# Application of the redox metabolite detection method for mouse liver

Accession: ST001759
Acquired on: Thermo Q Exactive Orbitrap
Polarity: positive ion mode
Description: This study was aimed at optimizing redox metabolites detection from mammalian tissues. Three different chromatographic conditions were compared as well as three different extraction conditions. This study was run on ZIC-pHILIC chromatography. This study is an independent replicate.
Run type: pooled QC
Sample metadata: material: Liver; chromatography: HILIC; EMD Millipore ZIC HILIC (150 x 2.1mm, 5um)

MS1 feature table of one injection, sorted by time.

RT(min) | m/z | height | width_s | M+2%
19.65 | 203.053 | 5.2e4 | 86 | -
19.65 | 354.895 | 3.1e4 | 29 | -
19.65 | 720.774 | 2.2e4 | 17 | -
19.65 | 154.123 | 2.1e4 | 32 | -
19.65 | 146.081 | 2.0e4 | 24 | -
19.65 | 833.241 | 1.8e4 | 14 | -
19.65 | 208.133 | 1.5e4 | 12 | -
19.67 | 652.758 | 5.3e4 | 35 | -
19.67 | 592.802 | 4.9e4 | 26 | -
19.67 | 658.774 | 3.5e4 | 30 | -
19.67 | 418.871 | 3.4e4 | 27 | -
19.67 | 486.865 | 3.2e4 | 33 | -
19.67 | 230.175 | 2.2e4 | 45 | -
19.67 | 137.060 | 2.1e4 | 21 | -
19.67 | 159.100 | 1.9e4 | 30 | -
19.67 | 686.200 | 1.8e4 | 35 | -
19.67 | 371.315 | 1.6e4 | 18 | -
19.67 | 183.174 | 1.3e4 | 6 | -
19.70 | 314.903 | 7.3e4 | 32 | -
19.70 | 252.928 | 6.7e4 | 41 | -
19.70 | 292.908 | 5.9e4 | 50 | -
19.70 | 306.902 | 4.0e4 | 48 | -
19.70 | 420.866 | 3.9e4 | 35 | -
19.70 | 508.847 | 3.8e4 | 35 | -
19.70 | 557.246 | 3.1e4 | 63 | -
19.70 | 538.806 | 3.0e4 | 36 | -
19.70 | 358.880 | 2.7e4 | 39 | -
19.70 | 183.138 | 2.6e4 | 228 | -
19.70 | 676.810 | 2.4e4 | 24 | -
19.70 | 526.883 | 2.2e4 | 27 | -
19.70 | 161.093 | 2.0e4 | 71 | -
19.70 | 137.025 | 2.0e4 | 14 | -
19.70 | 268.191 | 1.7e4 | 8 | -
19.70 | 234.149 | 1.6e4 | 21 | -
19.72 | 316.188 | 7.4e4 | 59 | -
19.72 | 139.018 | 7.1e4 | 6 | -
19.72 | 296.918 | 5.5e4 | 41 | -
19.72 | 586.786 | 3.9e4 | 38 | -
19.72 | 312.907 | 3.8e4 | 36 | -
19.72 | 464.883 | 3.1e4 | 32 | -
19.72 | 614.810 | 2.9e4 | 27 | -
19.72 | 398.885 | 2.3e4 | 30 | -
19.72 | 173.081 | 2.2e4 | 15 | -
19.72 | 331.012 | 1.4e4 | 20 | -
19.75 | 206.943 | 4.2e4 | 51 | -
19.75 | 592.828 | 3.6e4 | 24 | -
19.75 | 570.846 | 2.8e4 | 32 | -
19.75 | 128.950 | 2.5e4 | 14 | -
19.75 | 195.138 | 2.3e4 | 54 | -
19.75 | 494.815 | 2.2e4 | 20 | -
19.75 | 478.838 | 2.1e4 | 35 | -
19.75 | 698.792 | 2.1e4 | 23 | -
19.75 | 193.159 | 1.9e4 | 18 | -
19.75 | 201.160 | 1.6e4 | 12 | -
19.75 | 152.107 | 1.4e4 | 14 | -
19.77 | 454.843 | 5.6e4 | 36 | -
19.77 | 157.084 | 3.0e4 | 21 | -
19.77 | 398.872 | 2.9e4 | 45 | -
19.77 | 156.077 | 2.8e4 | 29 | -
19.77 | 484.842 | 2.4e4 | 21 | -
19.77 | 125.060 | 1.9e4 | 23 | -
19.77 | 346.031 | 1.8e4 | 14 | -
19.77 | 532.384 | 1.7e4 | 14 | -
19.77 | 159.157 | 1.3e4 | 11 | -
19.80 | 286.928 | 7.7e4 | 36 | -
19.80 | 208.118 | 5.3e4 | 20 | -
19.80 | 139.050 | 5.1e4 | 41 | -
19.80 | 162.113 | 3.8e4 | 21 | -
19.80 | 327.116 | 3.4e4 | 21 | -
19.80 | 636.792 | 3.2e4 | 29 | -
19.80 | 480.821 | 3.0e4 | 42 | -
19.80 | 104.107 | 2.9e4 | 24 | -
19.80 | 736.741 | 2.7e4 | 18 | -
19.80 | 127.087 | 1.8e4 | 9 | -
19.80 | 276.914 | 1.8e4 | 20 | -
19.80 | 316.905 | 1.3e4 | 12 | -
19.80 | 332.331 | 1.3e4 | 12 | -
19.82 | 546.794 | 7.4e4 | 38 | -
19.82 | 352.900 | 4.0e4 | 27 | -
19.82 | 760.219 | 2.1e4 | 81 | -
19.82 | 148.061 | 1.8e4 | 38 | -
19.82 | 676.770 | 1.5e4 | 11 | -
19.82 | 193.122 | 1.5e4 | 17 | -
19.85 | 348.878 | 3.2e4 | 41 | -
19.85 | 273.167 | 2.3e4 | 59 | -
19.85 | 141.066 | 2.2e4 | 17 | -
19.85 | 654.828 | 2.2e4 | 17 | -
19.85 | 428.843 | 1.9e4 | 54 | -
19.87 | 484.896 | 7.3e4 | 45 | -
19.87 | 388.851 | 3.3e4 | 11 | -
19.87 | 191.128 | 3.0e4 | 94 | -
19.87 | 128.949 | 2.8e4 | 47 | -
19.87 | 279.180 | 2.2e4 | 26 | -
19.87 | 384.880 | 2.1e4 | 59 | -
19.87 | 137.071 | 1.8e4 | 48 | -
19.87 | 322.295 | 1.6e4 | 48 | -
19.87 | 226.904 | 1.5e4 | 17 | -
19.87 | 84.044 | 1.2e4 | 12 | -
19.90 | 412.867 | 2.6e4 | 42 | -
19.90 | 89.107 | 2.3e4 | 12 | -
